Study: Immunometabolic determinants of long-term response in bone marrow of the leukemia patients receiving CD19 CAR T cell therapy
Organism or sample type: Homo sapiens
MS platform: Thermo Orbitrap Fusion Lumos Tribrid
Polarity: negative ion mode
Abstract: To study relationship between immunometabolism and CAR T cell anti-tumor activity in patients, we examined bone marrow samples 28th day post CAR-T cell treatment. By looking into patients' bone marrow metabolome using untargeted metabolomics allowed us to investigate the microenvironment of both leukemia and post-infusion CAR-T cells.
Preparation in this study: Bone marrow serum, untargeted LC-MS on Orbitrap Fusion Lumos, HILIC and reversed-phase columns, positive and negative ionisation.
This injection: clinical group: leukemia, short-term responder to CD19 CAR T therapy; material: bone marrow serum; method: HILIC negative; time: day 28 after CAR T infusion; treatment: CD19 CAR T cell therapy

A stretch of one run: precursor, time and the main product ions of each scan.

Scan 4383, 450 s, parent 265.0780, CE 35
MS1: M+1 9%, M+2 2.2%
{"mz_array": [121.0438,77.0542,102.0271],
 "intensity_array": [100,58,5]}

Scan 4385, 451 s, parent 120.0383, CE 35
{"mz_array": [60.0168,59.0135,76.0479],
 "intensity_array": [100,92,17]}

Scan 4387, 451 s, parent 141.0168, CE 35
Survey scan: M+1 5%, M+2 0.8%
{"mz_array": [59.0134,60.0168],
 "intensity_array": [100,97]}

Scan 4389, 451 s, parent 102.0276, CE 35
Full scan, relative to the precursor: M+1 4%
{"mz_array": [41.9981,59.0134],
 "intensity_array": [100,6]}

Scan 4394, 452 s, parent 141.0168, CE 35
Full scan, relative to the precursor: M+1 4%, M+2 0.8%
{"mz_array": [59.0134,61.0176,60.0167],
 "intensity_array": [100,95,12]}

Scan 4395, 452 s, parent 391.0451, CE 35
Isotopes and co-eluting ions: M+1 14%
{"mz_array": [143.0257,309.0412,59.0134,145.0301,144.0290,240.0473,227.0335,61.9881,212.1468,225.0280],
 "intensity_array": [100,46,14,14,9,9,9,8,6,6]}

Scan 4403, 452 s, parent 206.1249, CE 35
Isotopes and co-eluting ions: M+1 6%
{"mz_array": [124.1213,59.0135],
 "intensity_array": [100,14]}

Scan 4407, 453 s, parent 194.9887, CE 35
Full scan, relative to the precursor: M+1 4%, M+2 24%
{"mz_array": [68.9953,59.0134,112.9850,101.0015],
 "intensity_array": [100,44,27,15]}

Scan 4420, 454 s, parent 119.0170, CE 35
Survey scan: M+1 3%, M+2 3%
{"mz_array": [59.0134],
 "intensity_array": [100]}

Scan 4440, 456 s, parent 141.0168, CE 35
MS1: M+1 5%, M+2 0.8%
{"mz_array": [59.0134],
 "intensity_array": [100]}

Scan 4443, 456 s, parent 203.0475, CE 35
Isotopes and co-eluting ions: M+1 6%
{"mz_array": [77.0541,121.0438,102.0270],
 "intensity_array": [100,67,5]}

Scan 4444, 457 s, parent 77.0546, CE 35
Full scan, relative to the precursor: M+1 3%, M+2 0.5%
{"mz_array": [59.0134,77.0542],
 "intensity_array": [100,20]}

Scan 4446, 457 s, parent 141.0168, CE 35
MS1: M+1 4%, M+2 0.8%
{"mz_array": [60.0168,59.0134],
 "intensity_array": [100,100]}

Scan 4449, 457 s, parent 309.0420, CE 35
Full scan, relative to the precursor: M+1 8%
{"mz_array": [143.0257,309.0405,77.0542,59.0135,240.0475],
 "intensity_array": [100,9,8,4,4]}

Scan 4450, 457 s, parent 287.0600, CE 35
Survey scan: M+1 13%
{"mz_array": [121.0438,59.0134,77.0542,77.0569,265.9356,52.9585,153.0414],
 "intensity_array": [100,54,48,8,5,4,4]}

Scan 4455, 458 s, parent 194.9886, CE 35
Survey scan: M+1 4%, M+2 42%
{"mz_array": [68.9953,59.0134,112.9850,101.0015],
 "intensity_array": [100,45,27,13]}

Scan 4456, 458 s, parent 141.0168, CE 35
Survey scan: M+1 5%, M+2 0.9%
{"mz_array": [59.0134,61.0177,60.0168],
 "intensity_array": [100,98,12]}

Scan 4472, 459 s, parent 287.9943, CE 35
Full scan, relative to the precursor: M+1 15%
{"mz_array": [59.0134,124.1213],
 "intensity_array": [100,10]}

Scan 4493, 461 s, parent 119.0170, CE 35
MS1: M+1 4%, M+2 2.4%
{"mz_array": [59.0134],
 "intensity_array": [100]}

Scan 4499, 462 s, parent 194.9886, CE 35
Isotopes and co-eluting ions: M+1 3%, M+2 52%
{"mz_array": [68.9954,59.0134,112.9850,101.0015],
 "intensity_array": [100,41,26,13]}

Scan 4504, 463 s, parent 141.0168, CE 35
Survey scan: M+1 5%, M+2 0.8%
{"mz_array": [59.0134],
 "intensity_array": [100]}

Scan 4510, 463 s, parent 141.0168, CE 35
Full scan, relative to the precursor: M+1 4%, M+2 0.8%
{"mz_array": [59.0134,60.0168],
 "intensity_array": [100,98]}

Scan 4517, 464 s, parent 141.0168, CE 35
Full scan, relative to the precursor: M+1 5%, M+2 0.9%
{"mz_array": [61.0177,59.0134,60.0168],
 "intensity_array": [100,99,12]}

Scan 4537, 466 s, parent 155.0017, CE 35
{"mz_array": [59.0134],
 "intensity_array": [100]}

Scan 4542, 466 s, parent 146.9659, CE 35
{"mz_array": [61.9879],
 "intensity_array": [100]}

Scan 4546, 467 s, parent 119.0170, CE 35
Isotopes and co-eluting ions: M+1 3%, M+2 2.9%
{"mz_array": [59.0134],
 "intensity_array": [100]}

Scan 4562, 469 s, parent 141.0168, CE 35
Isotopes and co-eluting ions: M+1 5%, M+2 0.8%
{"mz_array": [59.0134],
 "intensity_array": [100]}

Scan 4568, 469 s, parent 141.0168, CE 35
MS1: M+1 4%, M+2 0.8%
{"mz_array": [59.0134,60.0168],
 "intensity_array": [100,99]}

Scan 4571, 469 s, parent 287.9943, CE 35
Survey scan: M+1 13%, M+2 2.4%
{"mz_array": [59.0134],
 "intensity_array": [100]}

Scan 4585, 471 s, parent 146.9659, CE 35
{"mz_array": [61.9879],
 "intensity_array": [100]}

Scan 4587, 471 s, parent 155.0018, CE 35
{"mz_array": [59.0134],
 "intensity_array": [100]}

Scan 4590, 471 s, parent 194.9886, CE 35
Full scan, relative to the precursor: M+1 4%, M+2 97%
{"mz_array": [68.9953,59.0134,112.9850,101.0015],
 "intensity_array": [100,45,25,13]}

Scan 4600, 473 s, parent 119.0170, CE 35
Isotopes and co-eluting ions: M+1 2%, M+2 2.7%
{"mz_array": [59.0134],
 "intensity_array": [100]}

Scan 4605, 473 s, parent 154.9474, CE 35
{"mz_array": [59.0134],
 "intensity_array": [100]}

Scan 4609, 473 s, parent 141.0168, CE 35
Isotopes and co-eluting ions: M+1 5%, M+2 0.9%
{"mz_array": [59.0134],
 "intensity_array": [100]}

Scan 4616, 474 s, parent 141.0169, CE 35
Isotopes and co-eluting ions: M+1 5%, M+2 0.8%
{"mz_array": [59.0134,60.0168],
 "intensity_array": [100,99]}

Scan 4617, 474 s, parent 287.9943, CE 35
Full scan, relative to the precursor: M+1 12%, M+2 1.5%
{"mz_array": [59.0134],
 "intensity_array": [100]}

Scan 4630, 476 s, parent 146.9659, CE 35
{"mz_array": [61.9879,59.0134],
 "intensity_array": [100,4]}

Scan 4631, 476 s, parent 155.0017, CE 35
{"mz_array": [59.0134],
 "intensity_array": [100]}

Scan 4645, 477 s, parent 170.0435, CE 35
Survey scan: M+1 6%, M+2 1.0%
{"mz_array": [88.0399,59.0134],
 "intensity_array": [100,13]}

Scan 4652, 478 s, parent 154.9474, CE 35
{"mz_array": [59.0134],
 "intensity_array": [100]}

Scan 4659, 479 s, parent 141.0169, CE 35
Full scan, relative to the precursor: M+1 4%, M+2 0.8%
{"mz_array": [59.0134],
 "intensity_array": [100]}

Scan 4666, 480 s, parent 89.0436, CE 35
{"mz_array": [43.0185,41.0028,89.0433],
 "intensity_array": [100,25,7]}

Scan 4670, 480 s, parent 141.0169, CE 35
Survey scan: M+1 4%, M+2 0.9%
{"mz_array": [59.0134,60.0168],
 "intensity_array": [100,92]}

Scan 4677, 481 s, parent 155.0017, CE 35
{"mz_array": [59.0134],
 "intensity_array": [100]}

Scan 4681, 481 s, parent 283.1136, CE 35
{"mz_array": [88.0399,130.0616,112.0510],
 "intensity_array": [100,12,4]}

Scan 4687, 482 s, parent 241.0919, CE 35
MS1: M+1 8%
{"mz_array": [88.0399,130.0616,130.0504],
 "intensity_array": [100,6,5]}

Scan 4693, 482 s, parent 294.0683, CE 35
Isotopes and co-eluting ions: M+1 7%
{"mz_array": [88.0399,130.0616,130.0503],
 "intensity_array": [100,20,5]}

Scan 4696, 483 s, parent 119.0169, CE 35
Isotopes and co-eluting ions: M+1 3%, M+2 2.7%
{"mz_array": [59.0134],
 "intensity_array": [100]}

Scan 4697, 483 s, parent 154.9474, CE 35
{"mz_array": [59.0134],
 "intensity_array": [100]}

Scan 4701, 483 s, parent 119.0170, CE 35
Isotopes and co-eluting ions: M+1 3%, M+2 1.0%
{"mz_array": [59.0134,61.0177,77.0542,60.0168],
 "intensity_array": [100,95,23,10]}

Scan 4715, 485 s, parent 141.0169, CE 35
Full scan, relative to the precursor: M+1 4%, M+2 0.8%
{"mz_array": [59.0134],
 "intensity_array": [100]}

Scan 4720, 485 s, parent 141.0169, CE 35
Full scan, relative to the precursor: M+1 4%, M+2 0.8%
{"mz_array": [59.0134,60.0168,61.9879],
 "intensity_array": [100,96,4]}

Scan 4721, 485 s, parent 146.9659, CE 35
{"mz_array": [61.9879],
 "intensity_array": [100]}

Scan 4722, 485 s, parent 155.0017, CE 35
{"mz_array": [59.0134],
 "intensity_array": [100]}

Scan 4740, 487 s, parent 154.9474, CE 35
{"mz_array": [59.0134],
 "intensity_array": [100]}

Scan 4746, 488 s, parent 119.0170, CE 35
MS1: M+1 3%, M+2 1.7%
{"mz_array": [59.0134],
 "intensity_array": [100]}

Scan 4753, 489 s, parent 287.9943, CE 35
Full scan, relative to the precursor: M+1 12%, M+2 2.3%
{"mz_array": [59.0134],
 "intensity_array": [100]}

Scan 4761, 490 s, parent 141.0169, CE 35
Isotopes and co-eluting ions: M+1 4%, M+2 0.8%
{"mz_array": [59.0134],
 "intensity_array": [100]}

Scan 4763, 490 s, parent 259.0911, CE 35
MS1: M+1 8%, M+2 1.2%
{"mz_array": [118.0504,74.0243],
 "intensity_array": [100,76]}

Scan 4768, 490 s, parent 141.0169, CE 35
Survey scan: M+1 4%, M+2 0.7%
{"mz_array": [60.0168,59.0134],
 "intensity_array": [100,100]}

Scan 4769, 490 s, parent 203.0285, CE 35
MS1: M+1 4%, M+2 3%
{"mz_array": [61.9879,74.0243,118.0504],
 "intensity_array": [100,9,5]}

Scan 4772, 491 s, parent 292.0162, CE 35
{"mz_array": [118.0504,74.0243],
 "intensity_array": [100,51]}

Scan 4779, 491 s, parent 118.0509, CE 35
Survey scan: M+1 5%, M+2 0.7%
{"mz_array": [59.0134],
 "intensity_array": [100]}

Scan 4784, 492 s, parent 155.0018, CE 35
{"mz_array": [59.0134],
 "intensity_array": [100]}

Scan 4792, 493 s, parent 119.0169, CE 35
{"mz_array": [59.0134],
 "intensity_array": [100]}

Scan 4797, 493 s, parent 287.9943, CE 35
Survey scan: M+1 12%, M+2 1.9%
{"mz_array": [59.0134],
 "intensity_array": [100]}

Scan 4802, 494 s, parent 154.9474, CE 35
{"mz_array": [59.0134],
 "intensity_array": [100]}

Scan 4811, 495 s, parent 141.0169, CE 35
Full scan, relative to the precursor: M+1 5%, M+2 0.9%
{"mz_array": [59.0134],
 "intensity_array": [100]}

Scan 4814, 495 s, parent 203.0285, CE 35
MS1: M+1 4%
{"mz_array": [61.9880,74.0244,118.0505],
 "intensity_array": [100,7,4]}

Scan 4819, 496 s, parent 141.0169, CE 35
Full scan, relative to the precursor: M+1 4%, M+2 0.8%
{"mz_array": [59.0134,60.0168],
 "intensity_array": [100,99]}

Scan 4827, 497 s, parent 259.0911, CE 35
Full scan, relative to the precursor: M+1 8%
{"mz_array": [118.0504,74.0243],
 "intensity_array": [100,68]}

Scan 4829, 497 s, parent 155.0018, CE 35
{"mz_array": [59.0134],
 "intensity_array": [100]}

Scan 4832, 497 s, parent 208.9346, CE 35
{"mz_array": [68.9953,112.9850,59.0134,44.9978,87.0084,127.0509],
 "intensity_array": [100,27,13,7,4,4]}

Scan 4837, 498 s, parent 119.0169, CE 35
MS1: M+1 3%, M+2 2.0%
{"mz_array": [59.0134],
 "intensity_array": [100]}

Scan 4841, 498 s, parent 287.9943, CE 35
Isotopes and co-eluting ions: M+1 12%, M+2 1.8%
{"mz_array": [59.0134],
 "intensity_array": [100]}

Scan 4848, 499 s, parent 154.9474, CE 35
{"mz_array": [59.0134,96.9596],
 "intensity_array": [100,4]}

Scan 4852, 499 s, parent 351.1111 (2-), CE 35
{"mz_array": [279.0763,213.1236,445.1065,126.0555,351.1097,130.0504,280.0796,278.0686,96.9596,257.1133],
 "intensity_array": [100,31,22,17,14,13,11,10,7,5]}

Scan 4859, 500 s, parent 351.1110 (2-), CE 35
{"mz_array": [279.0762,213.1236,445.1066,280.0795,130.0504,126.0555,351.1098,278.0686,96.9596,446.1096],
 "intensity_array": [100,32,23,19,16,16,12,9,7,6]}

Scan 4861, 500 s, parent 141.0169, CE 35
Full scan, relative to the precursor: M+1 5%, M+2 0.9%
{"mz_array": [59.0134],
 "intensity_array": [100]}

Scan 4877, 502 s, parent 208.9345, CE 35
{"mz_array": [68.9954,112.9850,59.0135,44.9979,61.9879],
 "intensity_array": [100,20,13,5,4]}

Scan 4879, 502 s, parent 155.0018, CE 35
{"mz_array": [59.0134],
 "intensity_array": [100]}

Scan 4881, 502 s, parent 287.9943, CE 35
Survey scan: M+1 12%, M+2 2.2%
{"mz_array": [59.0134],
 "intensity_array": [100]}

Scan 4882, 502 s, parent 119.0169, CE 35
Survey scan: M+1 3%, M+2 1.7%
{"mz_array": [59.0134],
 "intensity_array": [100]}

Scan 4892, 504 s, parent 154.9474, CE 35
{"mz_array": [59.0134],
 "intensity_array": [100]}

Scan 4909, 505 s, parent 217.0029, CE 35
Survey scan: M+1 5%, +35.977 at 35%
{"mz_array": [59.0134,174.9918],
 "intensity_array": [100,6]}

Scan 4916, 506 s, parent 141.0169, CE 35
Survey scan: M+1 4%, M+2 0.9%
{"mz_array": [59.0134],
 "intensity_array": [100]}

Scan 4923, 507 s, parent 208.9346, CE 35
{"mz_array": [68.9954,112.9850,59.0134,44.9978],
 "intensity_array": [100,25,8,5]}

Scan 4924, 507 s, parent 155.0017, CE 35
{"mz_array": [59.0134],
 "intensity_array": [100]}

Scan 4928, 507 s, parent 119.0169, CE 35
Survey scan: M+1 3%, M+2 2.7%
{"mz_array": [59.0134],
 "intensity_array": [100]}

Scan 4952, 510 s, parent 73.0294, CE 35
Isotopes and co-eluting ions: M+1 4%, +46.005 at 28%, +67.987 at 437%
{"mz_array": [73.0291,44.9979],
 "intensity_array": [100,17]}

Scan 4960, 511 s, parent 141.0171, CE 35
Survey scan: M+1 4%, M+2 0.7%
{"mz_array": [59.0134],
 "intensity_array": [100]}

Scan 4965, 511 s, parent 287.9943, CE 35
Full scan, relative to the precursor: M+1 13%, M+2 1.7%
{"mz_array": [59.0134],
 "intensity_array": [100]}

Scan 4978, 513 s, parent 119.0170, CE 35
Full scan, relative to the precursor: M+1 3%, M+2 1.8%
{"mz_array": [59.0134],
 "intensity_array": [100]}

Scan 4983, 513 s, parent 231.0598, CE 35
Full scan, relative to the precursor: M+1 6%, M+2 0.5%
{"mz_array": [104.0348,74.0243],
 "intensity_array": [100,54]}

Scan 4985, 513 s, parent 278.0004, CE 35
{"mz_array": [104.0348,74.0243],
 "intensity_array": [100,34]}

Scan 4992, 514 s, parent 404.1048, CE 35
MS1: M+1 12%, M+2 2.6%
{"mz_array": [61.9879],
 "intensity_array": [100]}

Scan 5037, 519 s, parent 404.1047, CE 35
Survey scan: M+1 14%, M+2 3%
{"mz_array": [61.9879],
 "intensity_array": [100]}

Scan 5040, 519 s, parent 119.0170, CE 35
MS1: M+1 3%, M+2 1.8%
{"mz_array": [59.0134],
 "intensity_array": [100]}

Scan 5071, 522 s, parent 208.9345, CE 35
{"mz_array": [68.9953,112.9851,59.0134],
 "intensity_array": [100,31,8]}
